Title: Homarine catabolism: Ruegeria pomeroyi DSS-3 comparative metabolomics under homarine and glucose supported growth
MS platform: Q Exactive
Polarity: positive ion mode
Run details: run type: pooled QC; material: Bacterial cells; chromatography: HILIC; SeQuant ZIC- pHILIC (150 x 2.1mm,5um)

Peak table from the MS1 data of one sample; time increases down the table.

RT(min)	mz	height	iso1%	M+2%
9.15	133.0609	8.9e4	-	-
9.15	537.1660	1.6e4	-	-
9.15	183.1014	1.5e4	-	-
9.15	217.0887	1.4e4	-	-
9.16	343.0056	2.4e4	-	-
9.16	128.1435	2.2e4	-	-
9.16	165.1467	1.6e4	-	-
9.16	210.1125	1.5e4	-	-
9.18	115.0505	3.5e4	-	-
9.18	218.1022	2.2e4	-	-
9.18	277.1393	2.2e4	-	-
9.20	232.0437	2.3e4	-	-
9.20	168.0690	2.0e4	-	-
9.21	711.5692	2.5e4	-	-
9.21	823.0663	2.2e4	-	-
9.21	173.0557	2.1e4	-	-
9.23	144.1019	2.3e4	-	-
9.23	199.1805	2.3e4	-	-
9.23	735.9930	2.1e4	-	-
9.23	474.5517	1.5e4	-	-
9.24	495.0629	8.6e4	-	-
9.24	873.0746	6.3e4	-	-
9.24	311.5483	4.6e4	-	-
9.24	344.0412	4.4e4	-	-
9.24	123.0442	2.9e4	-	-
9.24	224.1280	2.3e4	-	-
9.24	332.1854	1.9e4	-	-
9.24	470.5577	1.6e4	-	-
9.24	168.1231	1.5e4	-	-
9.24	99.0445	1.4e4	-	-
9.24	156.1383	1.4e4	-	-
9.26	165.0546	3.9e4	-	-
9.26	341.0451	3.5e4	-	-
9.26	443.0577	2.3e4	-	-
9.26	128.1071	2.1e4	-	-
9.27	608.0585	6.8e4	-	-
9.27	392.0514	3.7e4	-	-
9.27	155.1179	1.4e4	-	-
9.27	97.0652	1.4e4	-	-
9.29	136.0758	6.8e4	-	-
9.29	419.5519	6.6e4	-	-
9.29	420.5504	5.1e4	-	-
9.29	549.0642	4.1e4	-	-
9.29	209.1537	1.5e4	-	-
9.30	417.5548	4.7e4	-	-
9.30	367.5471	2.6e4	-	-
9.30	312.9867	2.1e4	-	-
9.30	141.0660	1.9e4	-	-
9.30	157.1699	1.4e4	-	-
9.32	871.0771	5.5e4	-	-
9.32	312.5469	4.9e4	-	-
9.32	471.5566	3.0e4	-	-
9.32	819.0713	2.9e4	-	-
9.32	500.0549	2.7e4	-	-
9.32	363.5531	2.5e4	-	-
9.32	199.1693	2.4e4	-	-
9.32	601.0686	2.2e4	-	-
9.32	67.0298	1.5e4	-	-
9.33	84.0643	1.3e5	-	-
9.33	718.0214	1.0e5	-	-
9.33	609.0567	9.4e4	-	-
9.33	418.5533	8.4e4	-	-
9.33	389.0563	7.6e4	-	-
9.33	664.0575	5.1e4	-	-
9.33	106.0528	4.1e4	-	-
9.33	870.0789	3.0e4	-	-
9.35	395.0473	8.0e4	-	-
9.35	365.5502	4.8e4	-	-
9.35	505.0480	4.7e4	-	-
9.35	554.5569	3.6e4	-	-
9.35	551.5604	3.1e4	-	-
9.35	310.5498	2.7e4	-	-
9.35	611.0544	2.7e4	-	-
9.35	112.0760	1.5e4	-	-
9.37	283.0498	1.1e5	-	-
9.37	723.0514	8.0e4	-	-
9.37	656.0690	6.8e4	-	-
9.37	714.0283	5.1e4	-	-
9.37	604.0645	5.0e4	-	-
9.37	472.5554	3.5e4	-	-
9.37	554.5366	2.8e4	-	-
9.38	658.0666	1.3e5	-	-
9.38	660.0636	1.3e5	-	-
9.38	287.0439	1.1e5	-	-
9.38	291.1186	9.7e4	-	-
9.38	169.0721	8.4e4	-	-
9.38	222.1124	4.7e4	-	-
9.38	313.5455	4.0e4	-	-
9.38	337.0512	3.9e4	-	-
9.38	877.0687	3.0e4	-	-
9.38	142.0862	2.5e4	-	-
9.40	662.0604	8.5e4	-	-
9.40	270.1481	6.0e4	-	-
9.40	76.1034	5.4e4	-	-
9.40	821.0687	3.7e4	-	-
9.40	421.5486	3.2e4	-	-
9.40	71.0378	3.1e4	-	-
9.40	731.9989	2.8e4	-	-
9.40	181.9989	2.6e4	-	-
9.40	722.0497	2.5e4	-	-
9.40	166.0498	2.2e4	-	-
9.40	88.0642	2.1e4	-	-
9.40	110.0604	2.1e4	-	-
9.40	123.8992	1.8e4	-	-
9.41	181.0376	1.1e5	-	-
9.41	720.0188	1.0e5	-	-
9.41	874.0729	8.4e4	-	-
9.41	603.0659	7.7e4	-	-
9.41	339.0483	7.4e4	-	-
9.41	447.0519	6.6e4	-	-
9.41	720.0556	6.4e4	-	-
9.41	126.0551	4.5e4	-	-
9.41	289.0410	4.2e4	-	-
9.41	366.5489	4.1e4	-	-
9.41	95.0189	4.0e4	-	-
9.41	145.0625	3.8e4	-	-
9.41	397.0443	3.4e4	-	-
9.41	93.0452	3.3e4	-	-
9.41	249.1961	3.2e4	-	-
9.41	733.9953	2.8e4	-	-
9.41	104.0373	2.3e4	-	-
9.41	128.1071	2.0e4	-	-
9.41	160.5620	2.0e4	-	-
9.41	100.0873	1.9e4	-	-
9.43	239.0692	1.3e5	-	-
9.43	556.0543	1.2e5	40	23
9.43	171.0763	1.1e5	-	-
9.43	875.0713	7.5e4	62	-
9.43	552.5591	4.0e4	-	-
9.43	187.1442	3.9e4	-	-
9.43	553.5580	3.9e4	-	-
9.43	111.0668	3.6e4	-	-
9.43	364.5519	3.3e4	-	-
9.43	452.0447	2.9e4	-	-
9.43	724.0127	2.6e4	-	-
9.43	473.5533	2.4e4	-	-
9.43	161.6247	2.2e4	-	-
9.44	550.0630	1.3e5	-	-
9.44	88.1126	1.1e5	-	-
9.44	716.0245	1.1e5	-	-
9.44	722.0162	6.0e4	-	-
9.44	183.0741	5.9e4	-	-
9.44	872.0755	5.8e4	-	-
9.44	112.0621	5.3e4	-	-
9.44	166.0863	3.6e4	-	-
9.44	143.1543	3.6e4	-	-
9.44	228.2322	2.9e4	-	-
9.44	120.0558	2.8e4	-	-
9.44	154.0444	2.7e4	-	-
9.44	234.1852	2.6e4	-	-
9.44	183.9960	2.5e4	-	-
9.44	154.1225	2.5e4	-	-
9.44	154.0862	2.2e4	-	-
9.44	116.1072	2.2e4	-	-
9.44	420.3317	1.8e4	-	-
9.46	284.0987	1.2e5	-	-
9.46	75.0560	1.0e5	-	-
9.46	274.2740	2.9e4	-	-
9.46	102.0553	2.8e4	-	-
9.46	171.1380	1.9e4	-	-
9.46	199.1805	1.9e4	-	-
9.47	152.0566	8.6e4	-	-
9.47	198.0105	8.5e4	-	-
9.47	209.9874	2.9e4	-	-
9.47	96.0561	2.8e4	-	-
9.47	107.0706	2.3e4	-	-
9.49	121.0762	2.0e4	-	-
9.50	313.9832	5.8e4	-	-
9.50	217.1072	2.6e4	-	-
9.50	336.3259	2.5e4	-	-
9.50	493.3273	1.6e4	-	-
9.52	93.0219	9.6e4	-	-
9.52	156.9840	5.7e4	-	-
9.52	200.0075	3.3e4	-	-
9.52	194.0096	1.9e4	-	-
9.54	199.1693	1.7e4	-	-
9.54	144.1383	1.6e4	-	-
9.54	717.5402	1.5e4	-	-
9.54	142.0802	1.4e4	-	-
9.55	169.0355	3.8e4	-	-
9.55	98.9846	3.5e4	-	-
9.55	391.9604	3.4e4	-	-
9.55	136.0216	3.0e4	-	-
9.55	96.0813	2.1e4	-	-
9.55	155.1066	1.4e4	-	-
9.57	250.9879	4.8e4	-	-
9.57	109.1015	2.1e4	-	-
9.57	158.0812	2.0e4	-	-
9.57	130.1228	1.6e4	-	-
9.58	141.0004	8.3e4	-	-
9.58	244.1179	5.4e4	-	-
9.58	256.1656	2.8e4	-	-
9.58	400.2440	1.7e4	-	-
9.58	188.1281	1.7e4	-	-
9.58	134.0965	1.6e4	-	-
9.58	198.1123	1.5e4	-	-
9.58	142.0863	1.4e4	-	-
9.60	226.1073	4.7e4	-	-
9.60	313.1756	2.7e4	-	-
9.60	193.1335	2.5e4	-	-
9.60	172.0968	2.5e4	-	-
9.60	205.0560	1.6e4	-	-
9.60	306.0808	1.6e4	-	-
9.60	140.0107	1.5e4	-	-
9.62	117.1138	6.5e4	-	-
9.62	153.0902	6.0e4	-	-
9.62	138.9064	2.6e4	-	-
9.62	148.0344	2.3e4	-	-
9.62	155.0871	2.0e4	-	-
9.62	97.0653	1.7e4	-	-
9.62	165.1467	1.6e4	-	-
9.62	198.1279	1.6e4	-	-
9.62	174.1125	1.4e4	-	-
9.63	82.9455	8.5e4	-	-
9.63	292.0355	8.0e4	-	-
9.63	148.0969	5.6e4	-	-
9.63	96.9222	4.5e4	-	-
9.63	349.9942	4.0e4	-	-
9.63	294.0323	3.8e4	-	-
9.63	339.2641	2.7e4	-	-
9.63	351.9912	2.7e4	-	-
9.63	284.1968	2.3e4	-	-
9.63	198.8622	2.1e4	-	-
9.63	65.0267	1.8e4	-	-
9.63	308.0096	1.7e4	-	-
9.63	121.9746	1.7e4	-	-
9.63	196.8651	1.5e4	-	-
9.65	140.9036	1.9e4	-	-
9.65	152.0706	1.5e4	-	-
9.65	382.8769	1.4e4	-	-
9.67	106.0530	3.2e4	-	-
9.67	276.8951	1.6e4	-	-
9.67	332.1855	1.5e4	-	-
9.68	140.9591	3.1e4	-	-
9.68	275.1350	2.1e4	-	-
9.68	249.1336	1.5e4	-	-
9.70	182.0480	3.0e4	-	-
9.70	106.0752	2.4e4	-	-
9.70	445.1647	2.0e4	-	-
9.70	147.0805	1.8e4	-	-
9.70	188.0318	1.7e4	-	-
9.70	537.1659	1.5e4	-	-
9.70	180.1020	1.4e4	-	-
9.71	269.1108	1.1e5	-	-
9.71	291.0927	4.0e4	-	-
9.71	184.0969	1.5e4	-	-
9.71	397.2696	1.4e4	-	-
9.71	285.0847	1.4e4	-	-
9.73	325.1059	2.3e4	-	-
9.73	313.0746	1.8e4	-	-
9.76	230.1023	1.8e4	-	-
9.78	117.0662	1.3e5	-	-
9.78	126.0664	1.2e5	-	-
9.78	85.0767	1.2e5	-	-
9.78	69.0455	1.1e5	-	-
9.78	151.0975	1.1e5	-	-
9.78	145.0972	1.0e5	-	-
9.78	113.0712	9.9e4	-	-
9.78	136.0869	9.7e4	-	-
9.78	125.0824	9.4e4	-	-
9.78	128.0820	8.6e4	-	-
9.78	127.0868	8.0e4	-	-
9.78	125.0711	7.3e4	-	-
9.78	126.1028	7.1e4	-	-
9.78	100.0510	7.0e4	-	-
9.78	146.0924	6.9e4	-	-
9.78	156.0769	6.8e4	-	-
9.78	149.0822	6.8e4	-	-
9.78	131.0816	5.5e4	-	-
9.78	100.0874	4.3e4	-	-
9.78	150.1027	4.3e4	-	-
9.78	130.0612	4.0e4	-	-
9.78	206.1030	3.7e4	-	-
9.78	176.0918	3.6e4	-	-
9.78	129.1025	3.5e4	-	-
9.78	108.0567	3.5e4	-	-
9.78	109.0764	3.4e4	-	-
9.78	148.0868	3.0e4	-	-
9.78	159.0764	2.6e4	-	-
9.78	117.1025	2.6e4	-	-
9.78	172.1089	2.5e4	-	-
9.78	167.1543	2.3e4	-	-
9.78	127.0504	2.3e4	-	-
9.78	141.0658	2.3e4	-	-
9.78	159.1129	2.1e4	-	-
9.78	114.0553	2.0e4	-	-
9.78	234.1339	1.8e4	-	-
9.78	155.1179	1.6e4	-	-
9.78	198.1236	1.5e4	-	-
9.79	262.1242	1.6e4	-	-
9.81	266.0998	3.3e4	-	-
9.81	173.0921	1.7e4	-	-
9.81	486.0196	1.6e4	-	-
9.81	316.2846	1.5e4	-	-
9.83	165.1387	1.5e4	-	-
9.84	269.0396	8.9e4	-	-
9.84	291.0216	5.5e4	-	-
9.84	347.0168	2.3e4	-	-
9.86	240.0534	2.3e4	-	-
9.87	236.0726	5.1e4	-	-
9.87	184.0580	4.7e4	-	-
9.87	385.1287	4.5e4	-	-
9.87	206.0400	3.9e4	-	-
9.87	132.1020	2.7e4	-	-
9.87	112.0760	1.9e4	-	-
9.90	250.0510	1.2e5	-	-
9.90	250.1778	3.6e4	-	-
9.90	97.0844	2.9e4	-	-
9.90	105.0679	2.2e4	-	-
9.90	185.0921	1.6e4	-	-
9.90	140.0107	1.4e4	-	-
9.92	124.1003	2.0e4	-	-
9.92	355.3683	1.6e4	-	-
9.92	138.0550	1.5e4	-	-
9.94	150.0914	1.5e4	-	-
9.94	137.1074	1.5e4	-	-
9.95	168.1230	1.4e4	-	-
9.97	60.0582	1.3e5	-	-
9.97	216.0666	1.7e4	-	-
10.00	124.0393	8.9e4	-	-
10.00	179.1259	2.0e4	-	-
10.03	401.8871	2.0e4	-	-
10.03	218.2115	1.3e4	-	-
10.06	160.0969	1.8e4	-	-
10.06	141.9545	1.7e4	-	-
10.08	115.0869	1.3e5	-	-
10.08	126.0664	1.2e5	-	-
10.08	99.0558	1.2e5	-	-
10.08	113.0712	1.1e5	-	-
10.08	114.0665	1.1e5	-	-
10.08	122.0715	1.1e5	-	-
10.08	145.0972	1.1e5	-	-
10.08	146.0924	1.0e5	-	-
10.08	128.0820	1.0e5	-	-
10.08	111.0920	9.0e4	-	-
10.08	127.0867	8.8e4	-	-
10.08	131.0817	8.4e4	-	-
10.08	84.0562	8.3e4	-	-
10.08	100.0510	8.2e4	-	-
10.08	136.0870	8.1e4	-	-
10.08	76.0764	7.9e4	-	-
10.08	100.0874	7.6e4	-	-
10.08	125.0711	7.5e4	-	-
10.08	91.0507	7.0e4	-	-
10.08	117.1025	6.8e4	-	-
10.08	151.0975	6.7e4	-	-
10.08	117.1137	6.7e4	-	-
10.08	99.0922	6.6e4	-	-
10.08	153.0904	6.5e4	-	-
10.08	156.0769	6.0e4	-	-
10.08	156.9908	5.9e4	-	-
10.08	138.0663	5.8e4	-	-
10.08	88.0511	5.8e4	-	-
10.08	123.1147	5.6e4	-	-
10.08	89.0351	5.5e4	-	-
10.08	112.0509	5.4e4	-	-
10.08	152.0819	4.8e4	-	-
10.08	85.0402	4.6e4	-	-
10.08	150.1025	3.8e4	-	-
10.08	157.0973	3.8e4	-	-
10.08	144.0778	3.7e4	-	-
10.08	132.0769	3.7e4	-	-
10.08	149.0823	3.7e4	-	-
10.08	153.0772	3.4e4	-	-
10.08	115.0505	3.3e4	-	-
10.08	181.0115	3.1e4	-	-
10.08	139.0866	2.9e4	-	-
10.08	108.0560	2.8e4	-	-
10.08	127.0503	2.4e4	-	-
10.08	119.0832	2.4e4	-	-
10.08	173.0921	1.8e4	-	-
10.08	170.1288	1.6e4	-	-
10.09	128.0569	1.9e4	-	-
10.09	263.1238	1.7e4	-	-
10.09	107.9672	1.7e4	-	-
10.09	238.1073	1.5e4	-	-
10.09	111.0394	1.5e4	-	-
10.13	275.0735	1.6e4	-	-
10.14	160.1332	6.4e4	-	-
10.14	144.1019	1.9e4	-	-
10.16	192.0868	1.7e4	-	-
10.16	332.1621	1.7e4	-	-
10.17	129.0409	2.3e4	-	-
10.19	171.0734	3.7e4	-	-
10.19	147.9837	1.5e4	-	-
10.19	537.1659	1.4e4	-	-
10.21	203.0153	2.1e4	-	-
10.21	189.9849	1.7e4	-	-
10.22	152.0290	1.3e5	-	-
10.22	215.0375	1.6e4	-	-
10.22	193.0557	1.5e4	-	-
10.24	385.0987	1.6e4	-	-
10.24	126.0915	1.5e4	-	-
10.25	102.0554	6.1e4	-	-
10.25	277.1395	2.4e4	-	-
10.25	86.0970	1.5e4	-	-
10.27	74.0607	1.2e5	-	-
10.27	193.0948	2.9e4	-	-
10.28	313.1757	1.4e4	-	-
10.28	105.0697	1.4e4	-	-
